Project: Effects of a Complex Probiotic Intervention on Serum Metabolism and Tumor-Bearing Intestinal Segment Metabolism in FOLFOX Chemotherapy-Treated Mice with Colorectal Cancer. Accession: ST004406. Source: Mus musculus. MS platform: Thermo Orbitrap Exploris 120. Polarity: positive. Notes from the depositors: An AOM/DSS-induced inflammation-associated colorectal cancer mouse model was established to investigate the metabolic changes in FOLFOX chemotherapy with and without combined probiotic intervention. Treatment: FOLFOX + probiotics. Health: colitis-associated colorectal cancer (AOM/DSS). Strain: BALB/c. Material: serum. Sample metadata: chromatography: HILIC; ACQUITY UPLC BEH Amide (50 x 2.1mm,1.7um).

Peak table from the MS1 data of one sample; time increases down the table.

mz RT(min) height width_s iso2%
121.079 3.59 2.2e5 6 -
181.028 3.59 2.1e5 40 -
98.071 3.59 1.6e5 16 -
114.055 3.59 1.5e5 16 -
165.051 3.59 1.4e5 40 -
194.102 3.59 1.2e5 3 -
141.066 3.59 1.2e5 22 -
160.097 3.59 1.0e5 16 -
356.171 3.59 9.9e4 3 -
165.066 3.59 7.6e4 14 -
270.002 3.60 1.2e6 3 -
276.127 3.60 1.2e6 4 -
248.020 3.60 1.1e6 3 -
279.051 3.60 6.1e5 3 -
204.003 3.60 3.5e5 2 -
160.108 3.60 3.3e5 4 -
88.022 3.60 1.7e5 5 -
239.089 3.60 1.7e5 4 -
170.025 3.60 1.7e5 3 -
230.152 3.60 1.7e5 3 -
102.066 3.60 1.6e5 11 -
429.210 3.60 1.3e5 14 -
215.139 3.60 1.2e5 6 -
120.011 3.60 1.2e5 3 -
351.182 3.60 1.0e5 14 -
266.173 3.60 9.8e4 14 -
158.118 3.60 9.7e4 5 -
125.107 3.60 8.9e4 16 -
252.084 3.60 6.8e4 5 -
252.157 3.60 6.6e4 14 -
112.087 3.61 2.4e6 7 -
95.060 3.61 2.9e5 9 -
214.112 3.61 2.8e5 10 -
139.061 3.61 1.2e5 51 -
155.044 3.61 1.1e5 26 -
261.156 3.61 1.0e5 3 -
89.071 3.61 8.8e4 14 -
92.098 3.63 2.8e6 4 -
104.071 3.63 1.8e6 4 -
120.066 3.63 1.7e6 19 -
87.044 3.63 6.0e5 4 -
393.169 3.63 5.3e5 3 -
86.060 3.63 4.9e5 4 -
174.087 3.63 4.0e5 12 -
109.102 3.63 1.8e5 2 -
76.039 3.63 1.2e5 10 -
240.087 3.63 1.2e5 3 -
372.129 3.63 1.1e5 6 -
372.202 3.63 9.3e4 3 -
84.044 3.64 2.8e6 2 -
203.114 3.64 1.9e6 4 -
276.155 3.64 9.9e5 3 -
659.337 3.64 4.0e5 2 -
166.053 3.64 2.5e5 7 -
216.134 3.64 2.4e5 4 -
255.145 3.64 9.2e4 3 -
209.128 3.64 7.4e4 4 -
460.204 3.64 7.1e4 3 -
244.075 3.65 3.3e6 3 -
220.106 3.65 2.5e6 3 -
261.102 3.65 1.8e6 3 -
314.160 3.65 1.6e6 3 -
299.058 3.65 1.5e6 3 -
231.170 3.65 1.2e6 3 -
302.160 3.65 1.1e6 3 -
236.080 3.65 6.8e5 3 -
217.155 3.65 3.9e5 3 -
253.015 3.65 3.7e5 7 -
278.077 3.65 2.9e5 8 -
213.022 3.65 2.4e5 9 -
318.987 3.65 2.0e5 7 -
379.008 3.65 1.6e5 6 -
273.043 3.65 1.5e5 7 -
400.990 3.65 1.0e5 5 -
374.217 3.65 9.9e4 7 -
188.035 3.65 9.4e4 7 -
145.061 3.65 9.2e4 7 -
98.060 3.65 9.1e4 7 -
176.116 3.65 8.6e4 4 -
358.980 3.65 8.3e4 5 -
138.077 3.65 8.2e4 14 -
705.588 3.65 7.7e4 10 -
189.135 3.65 7.6e4 7 -
406.132 3.66 1.0e6 4 -
132.113 3.66 4.9e5 4 -
115.087 3.66 2.9e5 5 -
85.027 3.66 2.1e5 4 -
295.026 3.66 1.5e5 7 -
184.133 3.66 1.4e5 3 -
130.058 3.66 1.3e5 5 -
380.156 3.66 1.3e5 4 -
210.124 3.66 1.1e5 6 -
213.098 3.66 1.1e5 7 -
145.097 3.66 9.0e4 14 -
193.097 3.66 8.1e4 8 -
267.134 3.68 1.8e6 3 -
132.102 3.68 5.9e5 6 -
422.106 3.68 2.8e5 5 -
171.113 3.68 1.5e5 5 -
274.111 3.68 1.3e5 4 -
298.000 3.68 1.0e5 6 -
203.103 3.68 9.4e4 3 -
158.154 3.68 8.6e4 16 -
273.181 3.68 7.0e4 3 -
211.058 3.69 5.8e5 2 -
358.186 3.69 3.8e5 3 -
297.145 3.69 2.4e5 3 -
236.113 3.69 2.2e5 4 -
381.074 3.69 2.1e5 6 -
278.142 3.69 2.0e5 3 -
131.047 3.69 1.1e5 6 -
131.081 3.69 1.1e5 10 -
91.050 3.69 1.0e5 12 -
465.056 3.69 9.7e4 5 -
441.095 3.69 8.0e4 5 -
457.162 3.69 7.0e4 5 -
191.040 3.70 2.9e6 7 -
262.129 3.70 2.4e6 4 -
185.032 3.70 2.0e6 6 7
151.048 3.70 1.0e6 9 -
101.071 3.70 9.8e5 7 -
152.032 3.70 9.1e5 7 -
156.077 3.70 7.0e5 7 -
148.074 3.70 4.9e5 6 -
234.097 3.70 2.3e5 3 -
167.022 3.70 1.8e5 6 -
725.557 3.70 1.8e5 15 27
375.099 3.70 1.6e5 6 -
375.066 3.70 1.1e5 4 -
281.048 3.70 9.3e4 9 -
182.081 3.70 8.8e4 4 -
172.133 3.70 8.7e4 4 -
110.071 3.70 7.9e4 14 -
274.187 3.70 7.6e4 3 -
170.055 3.70 6.8e4 6 -
359.092 3.71 1.1e6 6 -
214.107 3.71 1.1e6 4 -
527.143 3.71 6.6e5 5 -
259.140 3.71 4.6e5 4 -
207.014 3.71 2.3e5 6 -
612.121 3.71 1.9e5 4 -
444.069 3.71 1.8e5 6 -
695.194 3.71 1.7e5 4 -
337.110 3.71 1.3e5 5 -
288.088 3.71 1.3e5 9 -
330.155 3.71 1.1e5 4 -
316.200 3.71 9.9e4 7 -
276.018 3.71 9.4e4 6 -
402.099 3.71 8.8e4 7 -
178.058 3.71 7.0e4 6 -
288.253 3.71 6.6e4 12 -
302.160 3.72 1.6e6 3 -
190.119 3.72 2.8e5 6 -
212.101 3.72 2.1e5 4 -
227.114 3.72 1.2e5 2 -
388.254 3.72 7.0e4 14 -
362.218 3.74 2.6e6 3 -
118.086 3.74 9.6e5 19 -
464.118 3.74 7.2e5 4 -
247.129 3.74 2.8e5 5 -
101.060 3.74 2.6e5 3 -
126.022 3.74 9.1e4 27 -
496.421 3.74 9.0e4 6 -
616.195 3.75 4.6e5 3 -
533.121 3.75 3.6e5 3 -
236.993 3.75 2.1e5 3 -
161.129 3.75 1.7e5 7 -
663.236 3.75 1.7e5 3 -
407.117 3.75 1.1e5 3 -
173.071 3.75 8.8e4 37 -
172.153 3.75 6.6e4 51 -
184.073 3.76 3.0e6 3 -
361.088 3.76 2.8e6 3 -
622.173 3.76 2.4e6 3 -
284.107 3.76 2.3e6 3 -
336.088 3.76 2.1e6 3 -
404.131 3.76 1.8e6 3 -
262.103 3.76 1.8e6 3 -
384.066 3.76 1.7e6 3 -
386.120 3.76 1.4e6 3 -
125.000 3.76 1.3e6 3 -
432.222 3.76 1.0e6 4 -
483.187 3.76 8.6e5 3 -
521.143 3.76 7.9e5 3 -
105.110 3.76 6.1e5 3 -
426.113 3.76 5.4e5 3 -
539.155 3.76 5.3e5 3 -
240.099 3.76 4.8e5 3 -
501.197 3.76 4.8e5 3 -
420.100 3.76 4.5e5 2 -
403.135 3.76 4.4e5 3 -
124.997 3.76 4.3e5 3 -
71.072 3.76 4.2e5 3 -
673.220 3.76 4.1e5 3 -
344.073 3.76 4.0e5 3 -
365.069 3.76 3.9e5 4 -
383.069 3.76 3.9e5 3 -
385.124 3.76 3.5e5 3 -
86.095 3.76 3.5e5 3 -
368.109 3.76 3.3e5 3 -
